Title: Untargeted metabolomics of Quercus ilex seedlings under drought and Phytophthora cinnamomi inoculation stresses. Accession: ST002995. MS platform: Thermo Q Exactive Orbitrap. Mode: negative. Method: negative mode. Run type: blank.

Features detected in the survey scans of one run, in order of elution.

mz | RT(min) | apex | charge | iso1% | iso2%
260.8876 | 13.20 | 5.8e5 | - | - | -
208.8839 | 13.20 | 5.4e5 | - | - | -
293.1788 | 13.20 | 2.0e5 | - | - | -
370.8521 | 13.20 | 1.7e5 | - | - | -
423.1608 | 13.20 | 1.6e5 | - | - | -
412.8811 | 13.20 | 1.4e5 | - | - | -
300.8804 | 13.20 | 1.1e6 | - | - | -
324.8468 | 13.20 | 2.7e5 | - | - | -
414.8732 | 13.20 | 2.6e5 | - | - | -
332.8967 | 13.20 | 1.6e5 | - | - | -
101.9806 | 13.21 | 3.0e5 | - | - | -
334.8459 | 13.21 | 2.6e5 | - | - | -
198.9591 | 13.21 | 2.6e5 | - | - | -
311.1681 | 13.21 | 2.2e6 | 1 | 19 | -
112.4188 | 13.21 | 1.6e6 | - | - | -
265.1474 | 13.21 | 8.5e5 | - | - | -
266.9184 | 13.21 | 7.4e5 | - | - | -
339.1990 | 13.21 | 6.5e5 | - | - | -
302.8649 | 13.21 | 6.4e5 | - | - | -
320.8778 | 13.21 | 3.9e5 | - | - | -
201.9321 | 13.21 | 3.3e5 | - | - | -
362.8506 | 13.21 | 2.8e5 | - | - | -
404.8737 | 13.21 | 2.8e5 | - | - | -
306.8676 | 13.21 | 2.8e5 | - | - | -
393.1712 | 13.21 | 2.6e5 | - | - | -
215.9213 | 13.21 | 2.5e5 | - | - | -
264.8436 | 13.21 | 1.8e5 | - | - | -
166.9934 | 13.22 | 3.3e6 | - | - | -
154.9734 | 13.22 | 2.2e6 | - | - | -
113.0248 | 13.22 | 1.6e6 | - | - | -
297.1523 | 13.22 | 1.2e6 | 1 | 32 | -
115.9960 | 13.22 | 1.1e6 | - | - | -
241.9133 | 13.22 | 7.5e5 | - | - | -
194.8593 | 13.22 | 6.3e5 | - | - | -
103.9764 | 13.22 | 5.9e5 | - | - | -
112.8489 | 13.22 | 5.2e5 | - | - | -
258.8778 | 13.22 | 5.1e5 | - | - | -
204.9701 | 13.22 | 3.3e5 | - | - | -
316.8529 | 13.22 | 3.3e5 | - | - | -
398.8857 | 13.22 | 3.2e5 | - | - | -
280.8468 | 13.22 | 2.9e5 | - | - | -
269.1212 | 13.22 | 2.9e5 | - | - | -
200.8899 | 13.22 | 2.6e5 | - | - | -
322.8768 | 13.22 | 2.5e5 | - | - | -
262.8467 | 13.22 | 2.4e5 | - | - | -
265.8993 | 13.22 | 2.3e5 | - | - | -
280.8975 | 13.22 | 2.2e5 | - | - | -
146.9657 | 13.22 | 2.2e6 | - | - | -
112.9452 | 13.22 | 1.3e6 | - | - | -
396.8899 | 13.22 | 8.5e5 | - | - | -
326.8647 | 13.22 | 7.3e5 | - | - | -
324.8678 | 13.22 | 6.8e5 | - | - | -
114.9337 | 13.22 | 6.8e5 | - | - | -
196.8563 | 13.22 | 6.2e5 | - | - | -
520.9090 | 13.22 | 5.0e5 | - | - | -
328.9677 | 13.22 | 4.4e5 | - | - | -
294.8327 | 13.22 | 3.4e5 | - | - | -
310.8492 | 13.22 | 2.8e5 | - | - | -
294.8845 | 13.22 | 2.6e5 | - | - | -
333.9375 | 13.22 | 2.6e5 | - | - | -
240.8649 | 13.22 | 2.6e5 | - | - | -
250.9025 | 13.22 | 1.9e5 | - | - | -
248.0794 | 13.23 | 2.5e6 | 2 | 35 | -
259.9330 | 13.23 | 7.9e5 | - | - | -
308.9206 | 13.23 | 6.4e5 | - | - | -
113.0152 | 13.23 | 6.0e5 | - | - | -
118.9263 | 13.23 | 4.8e5 | - | - | -
328.8631 | 13.23 | 4.8e5 | - | - | -
210.9160 | 13.23 | 3.9e5 | - | - | -
191.8423 | 13.23 | 3.9e5 | - | - | -
241.0717 | 13.23 | 3.2e5 | - | - | -
385.9380 | 13.23 | 3.1e5 | - | - | -
198.8880 | 13.23 | 2.8e5 | - | - | -
430.8893 | 13.23 | 2.4e5 | - | - | -
309.9005 | 13.23 | 2.3e6 | - | - | -
252.8446 | 13.23 | 1.3e6 | - | - | -
514.8918 | 13.23 | 7.3e5 | - | - | -
367.9055 | 13.23 | 6.3e5 | - | - | -
230.8357 | 13.23 | 6.0e5 | - | - | -
238.8802 | 13.23 | 5.5e5 | - | - | -
314.9518 | 13.23 | 4.0e5 | - | - | -
266.8818 | 13.23 | 3.4e5 | - | - | -
342.9467 | 13.23 | 3.2e5 | - | - | -
113.5563 | 13.24 | 3.2e6 | - | - | -
176.8259 | 13.24 | 2.6e6 | - | - | -
396.9546 | 13.24 | 2.1e6 | - | - | -
191.9459 | 13.24 | 1.6e6 | - | - | -
135.8943 | 13.24 | 1.5e6 | - | - | -
166.9240 | 13.24 | 1.4e6 | - | - | -
199.8493 | 13.24 | 1.3e6 | - | - | -
213.9104 | 13.24 | 9.1e5 | - | - | -
175.8279 | 13.24 | 7.7e5 | - | - | -
132.8999 | 13.24 | 7.6e5 | - | - | -
474.9321 | 13.24 | 6.9e5 | - | - | -
353.9263 | 13.24 | 6.5e5 | - | - | -
216.7802 | 13.24 | 6.4e5 | - | - | -
137.8915 | 13.24 | 5.0e5 | - | - | -
300.8887 | 13.24 | 3.7e5 | - | - | -
435.8931 | 13.24 | 3.6e5 | - | - | -
214.9092 | 13.24 | 3.0e5 | - | - | -
262.7684 | 13.24 | 2.2e6 | - | - | -
233.8814 | 13.24 | 2.0e6 | - | - | -
260.7714 | 13.24 | 1.7e6 | - | - | -
257.8186 | 13.24 | 1.6e6 | - | - | -
255.8216 | 13.24 | 1.6e6 | - | - | -
240.9331 | 13.24 | 1.6e6 | - | - | -
154.8684 | 13.24 | 1.6e6 | - | - | -
269.8761 | 13.24 | 1.3e6 | - | - | -
264.7656 | 13.24 | 1.3e6 | - | - | -
232.9144 | 13.24 | 1.1e6 | - | - | -
269.8375 | 13.24 | 1.0e6 | - | - | -
271.8731 | 13.24 | 1.0e6 | - | - | -
232.8845 | 13.24 | 8.0e5 | - | - | -
292.9048 | 13.24 | 7.3e5 | - | - | -
94.9806 | 13.24 | 7.2e5 | - | - | -
232.8330 | 13.24 | 6.5e5 | - | - | -
150.9475 | 13.24 | 6.2e5 | - | - | -
283.8552 | 13.24 | 6.0e5 | - | - | -
172.9407 | 13.24 | 5.7e5 | - | - | -
243.9172 | 13.24 | 5.4e5 | - | - | -
460.9163 | 13.24 | 5.2e5 | - | - | -
347.8529 | 13.24 | 5.0e5 | - | - | -
95.9520 | 13.24 | 4.6e5 | - | - | -
360.8917 | 13.24 | 3.9e5 | - | - | -
222.8857 | 13.24 | 3.8e5 | - | - | -
254.8528 | 13.24 | 3.1e5 | - | - | -
207.0118 | 13.24 | 3.0e5 | - | - | -
185.0275 | 13.24 | 2.8e5 | - | - | -
158.9250 | 13.24 | 2.5e5 | - | - | -
246.9499 | 13.25 | 3.0e6 | - | - | -
102.9565 | 13.25 | 2.4e6 | - | - | -
207.8363 | 13.25 | 2.0e6 | - | - | -
181.9468 | 13.25 | 1.9e6 | - | - | -
205.8392 | 13.25 | 1.9e6 | - | - | -
178.9627 | 13.25 | 1.8e6 | - | - | -
132.9461 | 13.25 | 1.7e6 | - | - | -
244.9400 | 13.25 | 1.4e6 | - | - | -
126.9048 | 13.25 | 1.4e6 | - | - | -
126.9527 | 13.25 | 1.2e6 | - | - | -
208.9522 | 13.25 | 1.2e6 | - | - | -
111.9749 | 13.25 | 1.2e6 | - | - | -
157.8623 | 13.25 | 1.2e6 | - | - | -
158.9906 | 13.25 | 1.1e6 | - | - | -
164.8356 | 13.25 | 1.1e6 | - | - | -
79.9571 | 13.25 | 1.0e6 | - | - | -
167.8364 | 13.25 | 1.0e6 | - | - | -
104.9537 | 13.25 | 9.6e5 | - | - | -
156.8653 | 13.25 | 9.5e5 | - | - | -
181.9171 | 13.25 | 9.0e5 | - | - | -
92.9277 | 13.25 | 7.6e5 | - | - | -
259.8157 | 13.25 | 7.3e5 | - | - | -
230.9044 | 13.25 | 7.1e5 | - | - | -
112.4280 | 13.25 | 6.5e5 | - | - | -
108.9964 | 13.25 | 6.5e5 | - | - | -
350.8922 | 13.25 | 6.5e5 | - | - | -
328.9108 | 13.25 | 5.7e5 | - | - | -
80.9747 | 13.25 | 5.1e5 | - | - | -
293.7824 | 13.25 | 5.0e5 | - | - | -
268.8695 | 13.25 | 4.8e5 | - | - | -
191.8601 | 13.25 | 4.7e5 | - | - | -
94.9249 | 13.25 | 4.7e5 | - | - | -
159.9648 | 13.25 | 4.6e5 | - | - | -
186.8652 | 13.25 | 4.6e5 | - | - | -
292.8361 | 13.25 | 4.0e5 | - | - | -
228.6031 | 13.25 | 3.8e5 | - | - | -
301.9048 | 13.25 | 3.7e5 | - | - | -
233.8881 | 13.25 | 3.5e5 | - | - | -
376.9075 | 13.25 | 3.5e5 | - | - | -
225.3696 | 13.25 | 3.3e5 | - | - | -
286.8824 | 13.25 | 2.2e5 | - | - | -
125.0005 | 13.25 | 3.6e6 | - | - | -
162.8387 | 13.25 | 3.4e6 | - | - | -
353.8394 | 13.25 | 2.7e6 | - | - | -
172.8420 | 13.25 | 2.4e6 | - | - | -
174.8390 | 13.25 | 2.3e6 | - | - | -
156.9248 | 13.25 | 1.7e6 | - | - | -
271.8323 | 13.25 | 1.4e6 | - | - | -
154.8983 | 13.25 | 1.3e6 | - | - | -
119.9464 | 13.25 | 1.2e6 | - | - | -
175.9808 | 13.25 | 1.1e6 | - | - | -
224.8266 | 13.25 | 1.0e6 | - | - | -
216.8983 | 13.25 | 9.9e5 | - | - | -
169.8336 | 13.25 | 9.7e5 | - | - | -
123.0119 | 13.25 | 9.3e5 | - | - | -
151.8737 | 13.25 | 8.1e5 | - | - | -
355.8365 | 13.25 | 7.2e5 | - | - | -
113.5471 | 13.25 | 7.2e5 | - | - | -
112.4047 | 13.25 | 6.9e5 | - | - | -
238.8576 | 13.25 | 6.8e5 | - | - | -
284.8857 | 13.25 | 6.1e5 | - | - | -
368.9183 | 13.25 | 6.1e5 | - | - | -
113.5704 | 13.25 | 5.8e5 | - | - | -
344.8751 | 13.25 | 5.6e5 | - | - | -
180.8993 | 13.25 | 5.3e5 | - | - | -
94.9901 | 13.25 | 5.2e5 | - | - | -
300.9015 | 13.25 | 5.1e5 | - | - | -
311.9046 | 13.25 | 5.0e5 | - | - | -
218.8951 | 13.25 | 4.1e5 | - | - | -
187.8605 | 13.25 | 3.9e5 | - | - | -
234.9110 | 13.25 | 3.6e5 | - | - | -
